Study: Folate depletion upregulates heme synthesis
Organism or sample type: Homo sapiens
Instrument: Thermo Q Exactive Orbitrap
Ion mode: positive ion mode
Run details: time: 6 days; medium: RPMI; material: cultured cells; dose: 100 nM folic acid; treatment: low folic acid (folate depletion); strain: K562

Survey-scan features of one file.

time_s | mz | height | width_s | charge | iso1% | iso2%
157 | 318.130 | 3.2e5 | 19 | - | - | -
157 | 138.019 | 2.9e5 | 13 | - | - | -
157 | 205.109 | 2.7e5 | 13 | - | - | -
159 | 128.047 | 1.2e6 | 13 | - | - | -
159 | 187.024 | 7.5e5 | 17 | - | - | -
159 | 129.066 | 4.8e5 | 9 | - | - | -
159 | 178.098 | 4.7e5 | 11 | - | - | -
159 | 168.123 | 4.6e5 | 11 | - | - | -
159 | 282.060 | 4.5e5 | 21 | - | - | -
159 | 91.054 | 4.0e5 | 17 | - | - | -
159 | 282.118 | 3.2e5 | 17 | - | - | -
161 | 291.009 | 9.9e5 | 17 | - | - | -
161 | 229.025 | 7.3e5 | 9 | - | - | -
161 | 140.071 | 6.8e5 | 39 | - | - | -
161 | 350.048 | 6.6e5 | 15 | - | - | -
161 | 229.045 | 4.8e5 | 11 | - | - | -
161 | 366.103 | 4.7e5 | 30 | - | - | -
161 | 186.040 | 2.7e5 | 9 | - | - | -
161 | 247.129 | 2.6e5 | 11 | - | - | -
163 | 156.029 | 1.5e6 | 26 | - | - | -
163 | 285.001 | 1.4e6 | 15 | - | - | -
163 | 185.045 | 1.4e6 | 19 | - | - | -
163 | 246.061 | 1.4e6 | 24 | - | - | -
163 | 113.023 | 1.4e6 | 15 | - | - | -
163 | 173.045 | 1.3e6 | 15 | - | - | -
163 | 129.018 | 1.1e6 | 19 | - | - | -
163 | 312.092 | 9.7e5 | 21 | - | - | -
163 | 189.087 | 7.6e5 | 15 | - | - | -
163 | 317.048 | 5.7e5 | 19 | - | - | -
163 | 121.040 | 4.9e5 | 11 | - | - | -
163 | 157.050 | 4.5e5 | 17 | - | - | -
163 | 211.181 | 3.5e5 | 43 | - | - | -
163 | 402.102 | 3.3e5 | 17 | - | - | -
163 | 306.082 | 3.2e5 | 51 | - | - | -
163 | 211.024 | 2.6e5 | 15 | - | - | -
163 | 309.072 | 2.6e5 | 9 | - | - | -
166 | 146.045 | 1.4e6 | 13 | - | - | -
166 | 261.108 | 9.9e5 | 26 | - | - | -
166 | 166.014 | 9.1e5 | 13 | - | - | -
166 | 130.086 | 4.4e5 | 13 | - | - | -
166 | 119.034 | 4.4e5 | 13 | - | - | -
166 | 249.135 | 4.2e5 | 15 | - | - | -
166 | 139.123 | 3.9e5 | 64 | - | - | -
166 | 334.077 | 3.8e5 | 15 | - | - | -
166 | 384.114 | 3.8e5 | 13 | - | - | -
166 | 128.034 | 3.7e5 | 49 | - | - | -
166 | 124.040 | 3.5e5 | 19 | - | - | -
166 | 213.040 | 3.3e5 | 26 | - | - | -
166 | 231.069 | 3.0e5 | 26 | - | - | -
166 | 342.103 | 2.5e5 | 11 | - | - | -
166 | 320.080 | 2.2e5 | 9 | - | - | -
168 | 210.076 | 1.2e6 | 17 | - | - | -
168 | 305.087 | 1.1e6 | 19 | - | - | -
168 | 225.051 | 7.8e5 | 17 | - | - | -
168 | 275.088 | 7.2e5 | 34 | - | - | -
168 | 164.034 | 6.3e5 | 39 | - | - | -
168 | 206.045 | 5.8e5 | 19 | - | - | -
168 | 297.072 | 5.2e5 | 28 | - | - | -
168 | 196.024 | 4.9e5 | 13 | - | - | -
168 | 195.029 | 4.4e5 | 17 | - | - | -
168 | 115.050 | 4.3e5 | 9 | - | - | -
168 | 304.300 | 3.9e5 | 45 | - | - | -
168 | 175.050 | 3.3e5 | 17 | - | - | -
168 | 311.145 | 3.1e5 | 9 | - | - | -
168 | 115.039 | 2.1e5 | 9 | - | - | -
170 | 238.071 | 1.5e6 | 19 | - | - | -
170 | 160.061 | 9.3e5 | 28 | - | - | -
170 | 181.050 | 8.6e5 | 13 | - | - | -
170 | 206.066 | 7.8e5 | 17 | - | - | -
170 | 109.076 | 7.7e5 | 19 | - | - | -
170 | 235.118 | 6.2e5 | 26 | - | - | -
170 | 154.098 | 6.1e5 | 13 | - | - | -
170 | 151.087 | 5.9e5 | 13 | - | - | -
170 | 145.061 | 5.7e5 | 11 | - | - | -
170 | 280.175 | 5.6e5 | 13 | - | - | -
170 | 237.039 | 5.5e5 | 11 | - | - | -
170 | 282.109 | 4.8e5 | 21 | - | - | -
170 | 274.056 | 4.2e5 | 19 | - | - | -
170 | 162.040 | 3.9e5 | 11 | - | - | -
170 | 244.043 | 3.6e5 | 9 | - | - | -
170 | 249.037 | 3.4e5 | 17 | - | - | -
170 | 245.066 | 3.0e5 | 15 | - | - | -
170 | 151.039 | 3.0e5 | 9 | - | - | -
170 | 112.087 | 2.9e5 | 9 | - | - | -
170 | 199.181 | 2.8e5 | 15 | - | - | -
170 | 346.077 | 2.8e5 | 24 | - | - | -
170 | 290.124 | 2.7e5 | 9 | - | - | -
170 | 199.060 | 2.6e5 | 15 | - | - | -
170 | 122.024 | 2.6e5 | 11 | - | - | -
170 | 165.042 | 2.5e5 | 11 | - | - | -
170 | 304.066 | 2.5e5 | 13 | - | - | -
170 | 790.623 | 1.7e5 | 9 | - | - | -
170 | 308.098 | 1.7e5 | 6 | - | - | -
172 | 197.045 | 1.1e6 | 15 | - | - | -
172 | 183.040 | 8.2e5 | 17 | - | - | -
172 | 238.119 | 8.1e5 | 15 | - | - | -
172 | 288.108 | 7.6e5 | 24 | - | - | -
172 | 168.077 | 7.5e5 | 15 | - | - | -
172 | 353.098 | 6.9e5 | 19 | - | - | -
172 | 214.119 | 5.4e5 | 24 | - | - | -
172 | 257.090 | 4.4e5 | 13 | - | - | -
172 | 276.108 | 4.4e5 | 32 | - | - | -
172 | 203.103 | 4.3e5 | 37 | - | - | -
172 | 85.076 | 3.7e5 | 11 | - | - | -
172 | 362.108 | 3.7e5 | 32 | - | - | -
172 | 226.119 | 3.6e5 | 32 | - | - | -
172 | 195.077 | 3.5e5 | 24 | - | - | -
172 | 217.071 | 3.4e5 | 11 | - | - | -
172 | 268.093 | 3.3e5 | 15 | - | - | -
172 | 314.181 | 2.9e5 | 13 | - | - | -
172 | 251.066 | 2.9e5 | 21 | - | - | -
172 | 201.051 | 2.8e5 | 11 | - | - | -
172 | 165.019 | 2.8e5 | 9 | - | - | -
172 | 267.119 | 2.8e5 | 11 | - | - | -
172 | 236.077 | 2.5e5 | 17 | - | - | -
172 | 214.091 | 2.4e5 | 13 | - | - | -
172 | 138.055 | 2.4e5 | 11 | - | - | -
172 | 255.061 | 2.4e5 | 15 | - | - | -
172 | 228.098 | 2.4e5 | 17 | - | - | -
172 | 287.124 | 2.3e5 | 19 | - | - | -
174 | 143.045 | 9.0e5 | 13 | - | - | -
174 | 128.071 | 8.7e5 | 17 | - | - | -
174 | 107.024 | 5.9e5 | 11 | - | - | -
174 | 283.110 | 5.1e5 | 9 | - | - | -
174 | 338.108 | 4.2e5 | 39 | - | - | -
174 | 340.078 | 3.8e5 | 15 | - | - | -
174 | 305.135 | 3.3e5 | 15 | - | - | -
174 | 347.108 | 2.9e5 | 13 | - | - | -
174 | 315.082 | 2.5e5 | 34 | - | - | -
174 | 293.077 | 2.2e5 | 15 | - | - | -
176 | 233.077 | 1.4e6 | 13 | - | - | -
176 | 156.066 | 1.3e6 | 34 | - | - | -
176 | 270.061 | 1.1e6 | 28 | - | - | -
176 | 147.067 | 7.9e5 | 11 | - | - | -
176 | 108.068 | 7.7e5 | 13 | - | - | -
176 | 358.114 | 6.8e5 | 21 | - | - | -
176 | 97.076 | 6.5e5 | 11 | - | - | -
176 | 128.046 | 4.6e5 | 9 | - | - | -
176 | 292.066 | 4.3e5 | 21 | - | - | -
176 | 153.030 | 3.7e5 | 13 | - | - | -
176 | 414.103 | 3.6e5 | 13 | - | - | -
176 | 194.045 | 3.5e5 | 49 | - | - | -
176 | 170.056 | 3.3e5 | 17 | - | - | -
176 | 297.022 | 3.2e5 | 17 | - | - | -
176 | 140.034 | 3.1e5 | 34 | - | - | -
176 | 202.091 | 2.9e5 | 9 | - | - | -
176 | 118.050 | 2.7e5 | 9 | - | - | -
176 | 360.129 | 2.7e5 | 11 | - | - | -
176 | 170.081 | 2.7e5 | 9 | - | - | -
176 | 313.067 | 2.4e5 | 28 | - | - | -
176 | 293.098 | 2.3e5 | 11 | - | - | -
176 | 177.128 | 2.2e5 | 30 | - | - | -
176 | 330.119 | 2.1e5 | 11 | - | - | -
176 | 300.119 | 2.0e5 | 13 | - | - | -
178 | 174.055 | 1.2e6 | 15 | - | - | -
178 | 257.029 | 9.4e5 | 21 | - | - | -
178 | 388.087 | 8.8e5 | 28 | - | - | -
178 | 155.077 | 6.4e5 | 9 | - | - | -
178 | 155.075 | 6.3e5 | 13 | - | - | -
178 | 238.082 | 5.0e5 | 36 | - | - | -
178 | 315.032 | 3.6e5 | 15 | - | - | -
178 | 339.082 | 3.3e5 | 19 | - | - | -
178 | 155.074 | 3.0e5 | 11 | - | - | -
178 | 210.197 | 2.9e5 | 49 | - | - | -
178 | 326.087 | 2.9e5 | 45 | - | - | -
178 | 342.082 | 2.5e5 | 22 | - | - | -
178 | 233.066 | 2.4e5 | 15 | - | - | -
178 | 158.154 | 2.3e5 | 22 | - | - | -
178 | 172.134 | 2.0e5 | 11 | - | - | -
181 | 310.104 | 8.9e5 | 21 | - | - | -
181 | 180.077 | 8.8e5 | 13 | - | - | -
181 | 160.032 | 7.5e5 | 15 | - | - | -
183 | 109.040 | 1.2e6 | 15 | - | - | -
183 | 191.093 | 9.3e5 | 17 | - | - | -
183 | 158.081 | 9.1e5 | 15 | - | - | -
183 | 221.113 | 3.8e5 | 11 | - | - | -
183 | 355.114 | 2.7e5 | 26 | - | - | -
183 | 309.129 | 1.9e5 | 13 | - | - | -
185 | 299.087 | 1.2e6 | 24 | - | - | -
185 | 601.102 | 7.8e5 | 24 | - | - | -
185 | 431.080 | 7.4e5 | 17 | - | - | -
185 | 147.077 | 4.5e5 | 41 | - | - | -
185 | 173.132 | 4.1e5 | 11 | - | - | -
185 | 393.114 | 3.8e5 | 15 | - | - | -
185 | 394.135 | 3.4e5 | 19 | - | - | -
185 | 369.103 | 3.4e5 | 11 | - | - | -
185 | 210.040 | 3.1e5 | 15 | - | - | -
185 | 596.147 | 3.0e5 | 19 | - | - | -
185 | 348.129 | 3.0e5 | 13 | - | - | -
185 | 303.082 | 2.9e5 | 19 | - | - | -
185 | 283.075 | 2.8e5 | 13 | - | - | -
185 | 334.113 | 2.6e5 | 17 | - | - | -
185 | 193.072 | 2.5e5 | 13 | - | - | -
185 | 249.185 | 2.4e5 | 9 | - | - | -
185 | 311.107 | 2.2e5 | 13 | - | - | -
185 | 371.109 | 2.2e5 | 15 | - | - | -
185 | 328.103 | 2.1e5 | 15 | - | - | -
185 | 498.147 | 2.1e5 | 9 | - | - | -
185 | 226.035 | 2.0e5 | 11 | - | - | -
185 | 258.108 | 2.0e5 | 24 | - | - | -
185 | 270.097 | 1.8e5 | 11 | - | - | -
187 | 240.050 | 1.5e6 | 17 | - | - | -
187 | 258.061 | 1.2e6 | 39 | - | - | -
187 | 237.087 | 1.2e6 | 17 | - | - | -
187 | 187.108 | 1.0e6 | 13 | - | - | -
187 | 426.125 | 9.3e5 | 15 | - | - | -
187 | 376.088 | 6.0e5 | 24 | - | - | -
187 | 115.050 | 5.9e5 | 11 | - | - | -
187 | 357.093 | 5.7e5 | 32 | - | - | -
187 | 257.113 | 4.8e5 | 19 | - | - | -
187 | 409.098 | 4.5e5 | 15 | - | - | -
187 | 123.092 | 4.4e5 | 9 | - | - | -
187 | 340.114 | 3.8e5 | 24 | - | - | -
187 | 208.108 | 3.6e5 | 22 | - | - | -
187 | 178.123 | 3.4e5 | 51 | - | - | -
187 | 88.039 | 3.1e5 | 15 | - | - | -
187 | 129.066 | 2.7e5 | 11 | - | - | -
187 | 290.135 | 2.7e5 | 17 | - | - | -
187 | 211.181 | 2.1e5 | 11 | - | - | -
189 | 272.040 | 1.1e6 | 17 | - | - | -
189 | 349.124 | 9.6e5 | 15 | - | - | -
189 | 454.156 | 9.4e5 | 15 | - | - | -
189 | 248.113 | 7.2e5 | 22 | - | - | -
189 | 140.082 | 5.7e5 | 15 | - | - | -
189 | 327.082 | 5.7e5 | 19 | - | - | -
189 | 326.049 | 5.0e5 | 17 | - | - | -
189 | 146.981 | 4.2e5 | 17 | - | - | -
189 | 118.050 | 3.8e5 | 17 | - | - | -
189 | 193.083 | 2.7e5 | 11 | - | - | -
189 | 150.066 | 2.5e5 | 13 | - | - | -
189 | 785.588 | 2.2e5 | 9 | - | - | -
189 | 282.060 | 2.0e5 | 11 | - | - | -
189 | 363.140 | 1.9e5 | 9 | - | - | -
189 | 382.098 | 1.8e5 | 17 | - | - | -
191 | 294.082 | 1.1e6 | 32 | - | - | -
191 | 276.071 | 1.0e6 | 37 | - | - | -
191 | 132.066 | 7.9e5 | 13 | - | - | -
191 | 214.035 | 6.9e5 | 19 | - | - | -
191 | 296.060 | 6.0e5 | 11 | - | - | -
191 | 227.103 | 4.7e5 | 34 | - | - | -
191 | 319.129 | 4.3e5 | 13 | - | - | -
191 | 279.145 | 4.2e5 | 19 | - | - | -
191 | 218.083 | 4.1e5 | 9 | - | - | -
191 | 380.119 | 4.0e5 | 34 | - | - | -
191 | 309.108 | 3.7e5 | 19 | - | - | -
191 | 160.024 | 3.5e5 | 11 | - | - | -
191 | 236.103 | 3.4e5 | 15 | - | - | -
191 | 264.108 | 3.4e5 | 47 | - | - | -
191 | 339.140 | 3.0e5 | 17 | - | - | -
191 | 247.093 | 2.8e5 | 22 | - | - | -
191 | 360.093 | 2.5e5 | 24 | - | - | -
191 | 308.098 | 2.5e5 | 16 | - | - | -
191 | 277.055 | 2.5e5 | 9 | - | - | -
191 | 140.034 | 2.2e5 | 11 | - | - | -
191 | 298.056 | 2.1e5 | 11 | - | - | -
191 | 84.509 | 2.1e5 | 26 | - | - | -
191 | 336.093 | 2.0e5 | 17 | - | - | -
191 | 161.092 | 2.0e5 | 11 | - | - | -
191 | 267.060 | 1.7e5 | 26 | - | - | -
191 | 300.119 | 1.7e5 | 11 | - | - | -
194 | 274.092 | 1.5e6 | 17 | 1 | 13 | -
194 | 217.035 | 1.4e6 | 13 | - | - | -
194 | 137.035 | 8.7e5 | 22 | - | - | -
194 | 189.087 | 7.8e5 | 15 | - | - | -
194 | 116.071 | 7.7e5 | 26 | - | - | -
194 | 144.982 | 7.1e5 | 17 | - | - | -
194 | 230.102 | 6.5e5 | 22 | - | - | -
194 | 212.103 | 5.8e5 | 15 | - | - | -
194 | 175.072 | 5.7e5 | 19 | - | - | -
194 | 196.108 | 4.7e5 | 15 | - | - | -
194 | 412.109 | 4.1e5 | 19 | - | - | -
194 | 159.077 | 3.7e5 | 22 | - | - | -
194 | 176.034 | 3.6e5 | 13 | - | - | -
194 | 97.076 | 3.4e5 | 9 | - | - | -
194 | 169.050 | 3.3e5 | 24 | - | - | -
194 | 277.199 | 3.2e5 | 41 | - | - | -
194 | 184.108 | 3.2e5 | 11 | - | - | -
194 | 153.030 | 3.0e5 | 11 | - | - | -
194 | 239.016 | 2.9e5 | 9 | - | - | -
194 | 280.103 | 2.8e5 | 22 | - | - | -
194 | 304.066 | 2.6e5 | 24 | - | - | -
194 | 359.108 | 2.6e5 | 22 | - | - | -
194 | 223.072 | 2.4e5 | 17 | - | - | -
194 | 217.118 | 2.4e5 | 13 | - | - | -
194 | 356.182 | 2.4e5 | 13 | - | - | -
194 | 239.103 | 2.3e5 | 13 | - | - | -
194 | 146.081 | 2.3e5 | 9 | - | - | -
194 | 293.098 | 2.3e5 | 9 | - | - | -
194 | 315.174 | 2.3e5 | 15 | - | - | -
194 | 315.119 | 2.2e5 | 28 | - | - | -
194 | 364.088 | 1.9e5 | 11 | - | - | -
196 | 285.072 | 1.2e6 | 22 | 1 | 20 | -
196 | 126.055 | 1.1e6 | 13 | - | - | -
196 | 194.093 | 1.1e6 | 17 | - | - | -
196 | 206.103 | 9.7e5 | 24 | - | - | -
196 | 155.045 | 9.4e5 | 32 | - | - | -
196 | 245.063 | 7.1e5 | 13 | - | - | -
196 | 266.135 | 6.4e5 | 13 | - | - | -
196 | 544.131 | 5.0e5 | 15 | - | - | -
196 | 356.119 | 4.8e5 | 24 | - | - | -
196 | 384.150 | 4.8e5 | 24 | - | - | -
196 | 306.118 | 4.4e5 | 26 | - | - | -
196 | 95.060 | 4.2e5 | 11 | - | - | -
196 | 198.087 | 3.7e5 | 11 | - | - | -
196 | 284.077 | 3.2e5 | 34 | - | - | -
196 | 269.113 | 2.7e5 | 19 | - | - | -
196 | 221.104 | 2.7e5 | 15 | - | - | -
196 | 374.108 | 2.7e5 | 22 | - | - | -
196 | 164.034 | 2.5e5 | 17 | - | - | -
196 | 267.098 | 2.5e5 | 34 | - | - | -
196 | 237.051 | 2.2e5 | 13 | - | - | -
196 | 226.082 | 2.0e5 | 11 | - | - | -
196 | 107.060 | 1.9e5 | 11 | - | - | -
198 | 262.092 | 1.4e6 | 24 | - | - | -
198 | 231.098 | 1.1e6 | 26 | - | - | -
198 | 199.119 | 1.1e6 | 15 | - | - | -
198 | 127.039 | 6.2e5 | 17 | - | - | -
198 | 145.097 | 4.3e5 | 13 | - | - | -
198 | 209.092 | 4.1e5 | 26 | - | - | -
198 | 204.051 | 4.1e5 | 22 | - | - | -
198 | 368.155 | 3.3e5 | 17 | - | - | -
200 | 300.092 | 8.1e5 | 21 | - | - | -
200 | 126.066 | 5.2e5 | 19 | - | - | -
200 | 420.131 | 4.7e5 | 9 | - | - | -
200 | 275.124 | 3.2e5 | 32 | - | - | -
200 | 426.178 | 3.2e5 | 9 | - | - | -
200 | 184.085 | 3.1e5 | 11 | - | - | -
200 | 345.110 | 2.9e5 | 17 | - | - | -
202 | 458.130 | 1.0e6 | 15 | - | - | -
202 | 271.064 | 6.5e5 | 19 | - | - | -
202 | 512.196 | 6.5e5 | 13 | - | - | -
202 | 360.129 | 6.4e5 | 17 | - | - | -
202 | 221.077 | 6.3e5 | 15 | - | - | -
202 | 457.134 | 4.7e5 | 17 | - | - | -
202 | 398.147 | 4.2e5 | 17 | - | - | -
202 | 363.109 | 3.6e5 | 11 | - | - | -
202 | 404.119 | 3.6e5 | 17 | - | - | -
202 | 249.128 | 3.2e5 | 13 | - | - | -
202 | 361.075 | 3.0e5 | 15 | - | - | -
202 | 463.157 | 2.7e5 | 11 | - | - | -
202 | 274.056 | 1.9e5 | 9 | - | - | -
204 | 516.099 | 1.4e6 | 21 | 1 | 21 | -
204 | 185.099 | 1.1e6 | 6 | - | - | -
204 | 392.136 | 1.1e6 | 13 | - | - | -
204 | 483.168 | 1.1e6 | 11 | - | - | -
204 | 294.099 | 9.7e5 | 11 | - | - | -
204 | 277.016 | 9.7e5 | 17 | - | - | -
204 | 429.103 | 9.0e5 | 15 | - | - | -
204 | 290.092 | 8.9e5 | 11 | - | - | -
204 | 364.105 | 8.7e5 | 13 | - | - | -
204 | 189.040 | 8.1e5 | 19 | - | - | -
204 | 435.055 | 7.9e5 | 17 | - | - | -
204 | 330.084 | 7.8e5 | 17 | - | - | -
204 | 143.034 | 7.0e5 | 21 | - | - | -
204 | 340.124 | 7.0e5 | 15 | - | - | -
204 | 564.120 | 6.6e5 | 21 | - | - | -
204 | 255.034 | 6.4e5 | 13 | - | - | -
204 | 382.188 | 6.3e5 | 13 | - | - | -
204 | 266.114 | 5.8e5 | 19 | - | - | -
204 | 219.098 | 5.7e5 | 13 | - | - | -
204 | 345.079 | 4.7e5 | 13 | - | - | -
204 | 177.057 | 4.7e5 | 13 | - | - | -
204 | 276.077 | 4.6e5 | 9 | - | - | -
204 | 124.039 | 4.3e5 | 30 | - | - | -
204 | 129.036 | 3.8e5 | 11 | - | - | -
204 | 511.199 | 3.8e5 | 11 | - | - | -
204 | 434.058 | 3.4e5 | 15 | - | - | -
204 | 521.055 | 3.3e5 | 13 | - | - | -
204 | 111.008 | 3.2e5 | 17 | - | - | -
204 | 419.130 | 2.8e5 | 15 | - | - | -
204 | 339.060 | 2.6e5 | 11 | - | - | -
204 | 141.035 | 2.5e5 | 9 | - | - | -
204 | 159.046 | 2.0e5 | 9 | - | - | -
206 | 119.034 | 1.4e6 | 13 | - | - | -
206 | 225.048 | 1.3e6 | 15 | - | - | -
206 | 501.170 | 1.2e6 | 15 | 1 | 24 | -
206 | 418.098 | 1.1e6 | 17 | - | - | -
206 | 283.043 | 9.9e5 | 17 | - | - | -
206 | 245.077 | 8.5e5 | 43 | - | - | -
206 | 249.078 | 7.3e5 | 13 | - | - | -
206 | 500.174 | 7.2e5 | 15 | - | - | -
206 | 231.067 | 5.9e5 | 13 | - | - | -
206 | 105.055 | 5.7e5 | 13 | - | - | -
206 | 219.050 | 5.7e5 | 15 | - | - | -
206 | 185.080 | 5.7e5 | 15 | - | - | -
206 | 173.038 | 5.3e5 | 15 | - | - | -
206 | 119.061 | 4.4e5 | 13 | - | - | -
206 | 166.098 | 4.0e5 | 15 | - | - | -
206 | 176.092 | 3.5e5 | 17 | - | - | -
206 | 412.162 | 3.1e5 | 9 | - | - | -
206 | 185.121 | 2.6e5 | 9 | - | - | -
206 | 369.060 | 2.4e5 | 9 | - | - | -
206 | 312.083 | 2.4e5 | 11 | - | - | -
206 | 328.103 | 2.3e5 | 11 | - | - | -
206 | 87.044 | 2.3e5 | 9 | - | - | -
206 | 188.100 | 2.2e5 | 9 | - | - | -
206 | 254.087 | 1.9e5 | 13 | - | - | -
209 | 148.061 | 1.5e6 | 15 | - | - | -
209 | 190.071 | 1.4e6 | 15 | - | - | -
209 | 364.116 | 1.3e6 | 13 | - | - | -
